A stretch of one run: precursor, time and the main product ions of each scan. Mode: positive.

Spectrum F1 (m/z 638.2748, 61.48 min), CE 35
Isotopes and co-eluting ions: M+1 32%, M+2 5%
Ion m/z,I(rel) (%)
217.0205,20
218.0409,9
251.1257,11
317.2824,8
346.2815,7
404.3385,7
405.3344,14
406.3149,8
473.3290,14
474.3174,56
475.3619,34
479.3351,9
491.4177,15
492.3299,48
493.3784,35
511.3574,11
621.2875,100
622.4150,77

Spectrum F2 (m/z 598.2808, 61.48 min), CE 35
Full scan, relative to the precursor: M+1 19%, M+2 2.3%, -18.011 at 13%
Ion m/z,I(rel) (%)
274.2259,21
291.3271,27
325.1902,3
402.4308,4
451.3283,42
468.7032,11
469.3428,23
505.2655,6
523.3982,10
548.3455,4
554.3367,5
565.3250,10
566.3690,62
567.3965,50
568.3796,43
579.9007,64
580.5074,100
588.8545,7

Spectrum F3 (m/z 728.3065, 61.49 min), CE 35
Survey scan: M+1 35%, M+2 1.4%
Ion m/z,I(rel) (%)
238.1101,9
239.2308,3
256.0803,5
274.0543,24
275.1457,12
402.3243,3
419.2663,6
420.2895,11
437.2628,5
438.1440,8
645.1697,22
646.3381,8
675.3353,13
676.2618,5
693.2747,18
694.3053,7
711.2499,100
712.2856,35

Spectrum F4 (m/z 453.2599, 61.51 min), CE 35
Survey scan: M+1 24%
Ion m/z,I(rel) (%)
404.3703,18
435.3001,100
436.1875,9

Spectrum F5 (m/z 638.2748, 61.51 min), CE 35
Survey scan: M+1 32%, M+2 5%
Ion m/z,I(rel) (%)
217.0698,20
218.0407,10
251.0205,14
317.1832,8
404.2896,10
405.2264,12
406.3102,11
473.2922,17
474.2876,50
475.3445,51
479.2653,10
491.2930,13
492.3238,37
493.3873,60
511.3277,16
565.3907,8
621.4395,96
622.4146,100

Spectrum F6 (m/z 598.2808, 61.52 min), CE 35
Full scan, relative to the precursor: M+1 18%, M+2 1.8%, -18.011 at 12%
Ion m/z,I(rel) (%)
273.2198,6
274.1223,16
291.2413,15
419.4547,5
451.3157,25
468.5748,5
469.2668,27
505.2531,4
522.3610,2
523.3469,6
548.4348,3
565.3022,9
566.3543,46
567.5071,13
568.4166,17
579.6489,17
580.3864,100
589.2741,4

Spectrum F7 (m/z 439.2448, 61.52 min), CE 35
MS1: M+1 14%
Ion m/z,I(rel) (%)
275.2971,8
421.2816,100
422.3064,4

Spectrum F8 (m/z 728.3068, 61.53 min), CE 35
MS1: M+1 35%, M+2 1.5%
Ion m/z,I(rel) (%)
238.1085,6
256.0948,4
274.0762,21
275.0849,12
402.3968,3
419.3276,6
420.2985,9
421.3489,3
437.2654,5
438.0800,5
645.2855,27
646.3100,8
675.2911,10
676.3223,3
693.1758,16
694.3721,5
711.2521,100
712.2850,31

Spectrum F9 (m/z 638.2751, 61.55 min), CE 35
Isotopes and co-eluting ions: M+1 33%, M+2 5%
Ion m/z,I(rel) (%)
217.1034,14
235.1103,5
251.1111,5
404.3135,6
405.1863,6
406.3495,10
473.4589,9
474.3018,22
475.3126,41
479.2294,11
491.5328,8
492.4053,21
493.3095,48
511.3101,16
565.4921,8
578.3011,5
621.2844,38
622.2919,100

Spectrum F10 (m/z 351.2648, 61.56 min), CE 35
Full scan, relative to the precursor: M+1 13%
Ion m/z,I(rel) (%)
276.2933,2
287.2553,41
302.2617,8
319.3713,11
334.3048,100

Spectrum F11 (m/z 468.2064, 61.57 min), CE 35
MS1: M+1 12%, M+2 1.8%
Ion m/z,I(rel) (%)
233.2794,4
261.2310,100
300.2706,2
318.3172,3
367.2965,2
424.2576,7
449.5216,4
450.3147,21

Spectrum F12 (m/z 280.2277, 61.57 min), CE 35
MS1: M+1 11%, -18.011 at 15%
Ion m/z,I(rel) (%)
83.9133,58
94.9796,7
96.9244,3
99.9358,2
108.9985,7
123.0554,6
179.1809,18
197.1045,100
262.2158,22

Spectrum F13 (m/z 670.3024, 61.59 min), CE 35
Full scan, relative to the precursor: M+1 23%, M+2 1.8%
Ion m/z,I(rel) (%)
216.1119,49
234.1455,37
241.0595,10
273.1353,35
275.2170,17
298.1630,6
316.2236,13
332.3466,7
334.1863,5
378.2984,38
401.3362,46
412.2645,8
419.2482,65
436.7512,6
508.3757,6
577.4689,7
651.6949,28
652.4975,100

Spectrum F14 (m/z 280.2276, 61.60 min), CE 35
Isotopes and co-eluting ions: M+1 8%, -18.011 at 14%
Ion m/z,I(rel) (%)
83.9033,58
94.9939,7
97.0193,4
99.9709,2
109.0501,7
123.0168,6
179.0600,20
197.1613,100
262.2964,19

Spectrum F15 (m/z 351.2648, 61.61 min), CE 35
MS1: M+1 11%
Ion m/z,I(rel) (%)
276.3329,2
287.2911,42
302.3386,9
319.3070,11
334.2657,100

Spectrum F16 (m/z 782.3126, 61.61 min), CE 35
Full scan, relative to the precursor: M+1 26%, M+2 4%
Ion m/z,I(rel) (%)
274.1412,18
277.2333,12
329.1872,3
359.1772,9
360.1791,6
377.2469,100
443.2238,3
488.2271,70
506.1745,81
524.1123,6
550.2296,4
635.1772,6
653.3111,91
707.3748,7
721.3795,3
738.3076,8
763.3603,6
764.3787,41

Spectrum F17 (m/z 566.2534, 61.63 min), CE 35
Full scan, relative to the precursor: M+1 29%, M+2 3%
Ion m/z,I(rel) (%)
179.0777,3
274.1489,3
316.2798,3
401.2822,6
404.2900,5
419.3111,100
420.3395,8
437.1440,18
473.2778,3
491.2869,8
548.2773,31
549.3997,2

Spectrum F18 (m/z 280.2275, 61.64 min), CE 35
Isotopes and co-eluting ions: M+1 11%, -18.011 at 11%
Ion m/z,I(rel) (%)
94.9884,6
96.9129,4
109.0175,8
123.0531,8
179.1375,22
197.0409,100
262.2073,16

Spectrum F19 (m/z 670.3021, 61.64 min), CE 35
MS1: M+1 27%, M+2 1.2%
Ion m/z,I(rel) (%)
215.2301,8
216.0080,36
234.1490,36
240.9341,10
273.2113,28
275.2117,24
316.3339,12
332.2266,6
373.1154,7
378.2205,18
400.7000,5
401.3617,41
418.6866,5
419.3903,45
490.4277,6
595.6826,7
651.8263,31
652.4753,100

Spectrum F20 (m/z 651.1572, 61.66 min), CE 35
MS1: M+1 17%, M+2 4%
Ion m/z,I(rel) (%)
271.0632,100
403.1624,2
433.2606,5
475.1447,3
519.2000,65
565.2044,7
632.4464,3

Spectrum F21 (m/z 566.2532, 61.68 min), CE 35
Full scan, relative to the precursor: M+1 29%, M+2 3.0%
Ion m/z,I(rel) (%)
179.0133,3
274.1310,3
275.1909,3
316.2830,3
401.2654,6
404.2843,5
419.3392,100
420.3122,5
437.0962,18
473.2786,4
491.2972,8
548.2932,32
549.2566,2

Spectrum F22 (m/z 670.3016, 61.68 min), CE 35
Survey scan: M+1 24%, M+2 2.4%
Ion m/z,I(rel) (%)
215.0506,6
216.0814,37
234.1729,52
273.1738,29
275.2095,24
298.2670,7
316.2918,14
332.2803,10
378.2232,28
400.0997,6
401.2372,60
419.2812,48
490.3306,7
508.4261,7
523.3755,7
577.4587,9
651.8022,28
652.4734,100

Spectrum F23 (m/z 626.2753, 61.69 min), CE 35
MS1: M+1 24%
Ion m/z,I(rel) (%)
319.2962,3
461.2888,31
479.2756,100
480.3427,2
497.2057,51
551.4102,20
608.3492,5

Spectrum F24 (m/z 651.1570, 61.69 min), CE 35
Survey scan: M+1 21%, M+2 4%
Ion m/z,I(rel) (%)
271.1036,100
403.2299,3
433.0189,5
475.2238,3
519.1631,66
565.1557,6
633.2332,3

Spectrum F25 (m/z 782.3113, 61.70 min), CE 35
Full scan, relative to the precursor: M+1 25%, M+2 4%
Ion m/z,I(rel) (%)
273.9798,18
277.2072,16
302.1294,5
359.1404,16
377.2258,98
431.1898,2
434.0298,3
488.2614,81
506.2120,100
635.3083,11
636.5511,3
653.3770,77
707.3723,5
714.7452,3
738.4705,3
745.2894,3
763.7974,11
764.4311,42

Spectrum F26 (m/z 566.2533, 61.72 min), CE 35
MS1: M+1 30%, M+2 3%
Ion m/z,I(rel) (%)
179.0422,3
273.1844,3
274.1994,3
275.3018,4
308.2521,2
316.2781,5
401.3203,9
404.3151,7
419.3032,100
437.2762,11
473.3007,5
491.2228,8
548.2699,42

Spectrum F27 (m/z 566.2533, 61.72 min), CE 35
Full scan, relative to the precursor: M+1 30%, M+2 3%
Ion m/z,I(rel) (%)
179.0797,4
273.2847,3
274.1650,3
275.2008,4
316.2569,5
401.3016,9
402.2590,2
404.2977,8
419.2919,100
420.3219,6
437.1136,18
473.2707,5
491.2733,8
548.2728,47
549.2505,3

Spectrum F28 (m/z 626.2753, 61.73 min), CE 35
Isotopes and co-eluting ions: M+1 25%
Ion m/z,I(rel) (%)
319.2401,2
386.2908,2
461.2331,32
479.2747,100
480.2769,4
497.2321,52
551.3386,20
608.2830,4

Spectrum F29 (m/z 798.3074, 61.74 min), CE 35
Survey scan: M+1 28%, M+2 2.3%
Ion m/z,I(rel) (%)
576.2712,11
594.3320,5
651.3480,100
668.5619,9
669.2924,47
723.2812,11
780.4457,6

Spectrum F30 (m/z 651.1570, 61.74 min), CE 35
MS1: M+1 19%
Ion m/z,I(rel) (%)
271.1342,100
433.1927,5
475.3035,2
519.2198,61
565.0706,8

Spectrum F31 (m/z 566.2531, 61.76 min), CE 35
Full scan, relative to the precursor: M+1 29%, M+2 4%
Ion m/z,I(rel) (%)
178.9964,6
233.1063,4
241.2234,3
273.1815,7
274.1964,6
275.3215,7
316.2925,9
401.2837,19
402.2913,3
404.2960,13
419.2875,100
437.1684,12
473.3028,10
491.2758,10
504.4885,3
520.3582,3
530.3262,3
548.2594,82

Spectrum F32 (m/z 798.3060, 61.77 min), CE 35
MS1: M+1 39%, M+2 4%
Ion m/z,I(rel) (%)
576.2913,11
594.2169,5
651.3414,100
669.2396,46
723.2484,10
780.4235,5

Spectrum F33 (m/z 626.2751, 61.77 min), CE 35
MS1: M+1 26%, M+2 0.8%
Ion m/z,I(rel) (%)
319.2829,3
461.3155,32
479.2971,100
480.2357,3
497.2228,49
551.3096,20
608.2827,4

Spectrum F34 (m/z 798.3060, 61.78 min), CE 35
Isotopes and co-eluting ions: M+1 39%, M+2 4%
Ion m/z,I(rel) (%)
576.3290,9
577.3506,3
594.2766,4
651.3881,100
652.3276,19
669.2974,50
670.3571,9
723.2807,10
780.3548,5

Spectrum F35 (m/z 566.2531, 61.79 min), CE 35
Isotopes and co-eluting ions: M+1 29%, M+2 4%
Ion m/z,I(rel) (%)
178.9803,6
274.1053,10
275.2166,8
276.3115,5
317.3086,6
401.3154,6
402.2378,18
403.2510,8
405.2838,13
419.3926,15
420.2988,44
421.2950,18
438.1800,8
474.3240,13
475.4298,4
492.2958,5
549.3107,100
550.3889,33

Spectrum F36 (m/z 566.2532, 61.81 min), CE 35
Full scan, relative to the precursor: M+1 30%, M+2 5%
Ion m/z,I(rel) (%)
179.0617,8
215.0792,3
233.1963,4
241.1707,4
273.1898,9
274.1486,6
275.2214,9
316.2476,10
401.2854,23
404.2712,19
419.2856,39
437.0641,7
473.2987,14
491.3197,5
504.4430,4
520.4065,4
530.2939,4
548.3102,100

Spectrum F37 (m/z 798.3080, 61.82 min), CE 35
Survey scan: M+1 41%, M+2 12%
Ion m/z,I(rel) (%)
576.3459,11
594.2332,4
651.3648,100
669.2556,43
723.3076,10
780.3910,6

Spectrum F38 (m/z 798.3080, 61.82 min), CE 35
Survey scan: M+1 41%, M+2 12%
Ion m/z,I(rel) (%)
576.3627,9
577.3594,2
594.3079,4
651.4002,100
652.3126,17
669.2988,49
670.3090,7
723.2805,10
780.3441,6

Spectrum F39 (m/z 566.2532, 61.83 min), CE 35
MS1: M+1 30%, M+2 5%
Ion m/z,I(rel) (%)
178.9713,6
274.1763,11
275.1471,11
276.2155,6
317.2623,8
401.2950,7
402.3094,19
403.3024,11
405.2480,13
406.3484,8
419.3909,11
420.3011,30
421.2929,16
438.0944,7
474.3086,13
475.3405,7
549.2690,100
550.2870,47

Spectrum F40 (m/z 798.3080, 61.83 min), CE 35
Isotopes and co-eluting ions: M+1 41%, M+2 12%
Ion m/z,I(rel) (%)
576.5046,3
577.3271,7
578.2935,11
595.3223,5
596.3793,4
651.3422,20
652.3949,89
653.3336,100
669.3356,9
670.3506,45
671.2954,44
723.7905,3
724.4047,8
725.2828,10
781.3912,5
782.3830,8

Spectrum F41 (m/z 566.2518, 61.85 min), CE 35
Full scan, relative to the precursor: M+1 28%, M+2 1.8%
Ion m/z,I(rel) (%)
274.1236,9
275.2224,12
276.2041,7
277.2698,7
318.3714,7
401.2980,5
402.2784,12
403.2950,18
405.2401,7
406.3567,15
419.2783,7
420.3049,14
421.3181,24
439.1477,5
474.3709,5
475.3339,16
549.2808,42
550.3310,100

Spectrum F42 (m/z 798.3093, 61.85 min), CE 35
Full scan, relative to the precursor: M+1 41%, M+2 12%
Ion m/z,I(rel) (%)
576.3518,9
594.3057,4
651.4263,100
652.3858,11
669.3129,49
670.3838,5
723.2891,10
780.3453,5

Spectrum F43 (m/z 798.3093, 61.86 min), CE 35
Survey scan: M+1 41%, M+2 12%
Ion m/z,I(rel) (%)
576.4631,4
577.3739,10
578.3955,6
595.3112,5
651.5828,30
652.3549,100
653.3521,53
669.5103,16
670.3895,53
671.3017,24
724.3442,12
725.3452,5
781.3879,8
782.4357,5

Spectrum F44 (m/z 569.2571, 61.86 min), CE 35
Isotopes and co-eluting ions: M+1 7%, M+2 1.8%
Ion m/z,I(rel) (%)
180.9887,8
274.2131,8
275.1601,13
276.2500,7
318.2508,8
403.3118,22
404.3027,18
406.2496,13
407.3644,10
420.4246,9
421.3232,25
422.3472,18
439.0908,8
475.3165,12
476.3939,12
549.7462,14
550.3622,100
551.3817,87

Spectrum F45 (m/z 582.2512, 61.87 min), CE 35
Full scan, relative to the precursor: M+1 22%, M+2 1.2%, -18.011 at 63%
Ion m/z,I(rel) (%)
306.0763,12
309.2809,3
324.0817,8
350.1827,4
404.0327,6
417.3369,4
435.2308,40
453.3220,10
461.2653,4
479.3636,6
489.3156,20
507.3917,48
546.3596,4
550.4432,5
563.3217,22
564.3042,100
565.3059,5
573.1408,3

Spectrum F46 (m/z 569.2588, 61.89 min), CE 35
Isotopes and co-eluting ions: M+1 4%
Ion m/z,I(rel) (%)
181.0510,6
274.2047,8
275.1920,15
276.1376,6
277.2116,8
318.2576,6
319.3208,5
403.3222,11
404.3600,18
406.3005,15
407.3370,11
421.3069,18
422.3658,21
475.2404,8
476.3808,17
549.6008,8
550.3187,59
551.3474,100

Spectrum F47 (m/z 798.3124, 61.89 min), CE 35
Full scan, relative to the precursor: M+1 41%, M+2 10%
Ion m/z,I(rel) (%)
576.3384,3
577.3646,10
578.3125,8
594.4501,2
595.3300,5
596.3549,3
651.5070,28
652.3864,100
653.3367,74
669.4695,14
670.3335,54
671.3182,32
706.2971,2
724.3294,10
725.2711,8
781.4273,7
782.3349,5

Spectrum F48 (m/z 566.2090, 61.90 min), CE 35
Ion m/z,I(rel) (%)
179.0866,8
215.0631,4
233.0715,6
241.1675,4
273.1791,9
274.1297,7
275.2036,10
316.2674,11
401.2796,25
404.2812,20
419.2863,25
437.1557,3
473.3011,15
491.3116,4
504.4384,4
520.3886,4
530.3948,4
548.3138,100

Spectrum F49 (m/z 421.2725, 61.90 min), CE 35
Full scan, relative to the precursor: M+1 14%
Ion m/z,I(rel) (%)
263.1649,3
292.3026,13
293.3262,5
310.2391,33
404.2978,100

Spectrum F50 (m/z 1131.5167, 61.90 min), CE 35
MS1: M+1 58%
Ion m/z,I(rel) (%)
798.4319,77
823.5327,49
988.3594,19
1001.4360,60
1002.0562,47
1056.8104,100
1112.6442,63
1113.3906,36

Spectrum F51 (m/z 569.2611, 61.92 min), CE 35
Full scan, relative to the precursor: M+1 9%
Ion m/z,I(rel) (%)
181.0480,5
274.2077,5
275.2117,9
276.2121,4
277.2195,5
318.2516,7
402.3137,4
403.2812,14
404.3174,5
405.3922,4
406.3102,11
420.4994,5
421.3176,18
422.3309,5
439.1455,3
475.3301,9
550.3313,100
551.4023,24

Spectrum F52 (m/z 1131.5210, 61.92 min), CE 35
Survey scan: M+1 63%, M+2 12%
Ion m/z,I(rel) (%)
657.5037,55
667.6037,100
770.3315,94
1020.7302,69

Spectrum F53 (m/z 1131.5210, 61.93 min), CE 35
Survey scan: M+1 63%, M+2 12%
Ion m/z,I(rel) (%)
325.3265,10
525.9705,6
566.1277,100
566.7775,21
824.5508,10
889.8766,9
1002.7959,11
1003.4290,10
1113.5392,6
1114.6689,24

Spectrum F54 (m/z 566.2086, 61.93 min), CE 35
Ion m/z,I(rel) (%)
162.0150,3
178.9773,8
215.0240,4
233.0137,5
241.0658,4
273.2252,9
274.1652,6
275.2627,10
316.1945,11
401.2719,25
404.3261,19
419.2740,27
437.1273,4
473.2775,17
504.4781,4
520.2908,4
530.3140,4
548.2918,100

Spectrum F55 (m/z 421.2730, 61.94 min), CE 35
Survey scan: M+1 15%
Ion m/z,I(rel) (%)
211.1320,2
263.2441,3
292.3120,11
293.3454,5
310.3297,29
318.2809,2
389.3968,2
404.2781,100

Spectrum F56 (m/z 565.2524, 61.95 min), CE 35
Ion m/z,I(rel) (%)
245.1583,29
276.0677,12
385.4428,21
391.0349,14
404.3795,20
406.4053,18
418.5005,23
420.1170,15
445.0616,14
465.4045,14
520.2332,38
546.4777,15
548.4078,100

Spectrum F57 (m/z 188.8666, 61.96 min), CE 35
Ion m/z,I(rel) (%)
68.9619,10
83.0559,10
95.2117,7
110.8598,10
127.9894,37
128.9619,100
132.9139,14
143.1040,11
144.9219,8
147.0047,46
156.0954,9
160.0484,8
161.1184,16
171.1040,42

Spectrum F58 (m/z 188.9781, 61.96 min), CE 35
Ion m/z,I(rel) (%)
58.8369,9
127.9394,20
129.0299,100
146.9835,39
161.2329,10
171.1044,33

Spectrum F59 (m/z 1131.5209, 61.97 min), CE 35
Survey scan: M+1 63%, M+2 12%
Ion m/z,I(rel) (%)
1002.7449,100

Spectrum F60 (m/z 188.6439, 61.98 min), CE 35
Ion m/z,I(rel) (%)
117.0457,17
128.0359,55
130.7733,24
132.3328,14
140.1429,14
142.0247,54
146.9694,78
159.8653,17
161.0159,34
167.3322,19
169.9795,100
170.9722,27

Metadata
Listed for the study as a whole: Petroselinum crispum, blank sample
MS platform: LTQ-FT (Thermo Fisher Scientific)
Run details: treatment: cultivation shelf grown; tissue: root; cultivar: Paramount
Title: LC-MS analysis of parsley
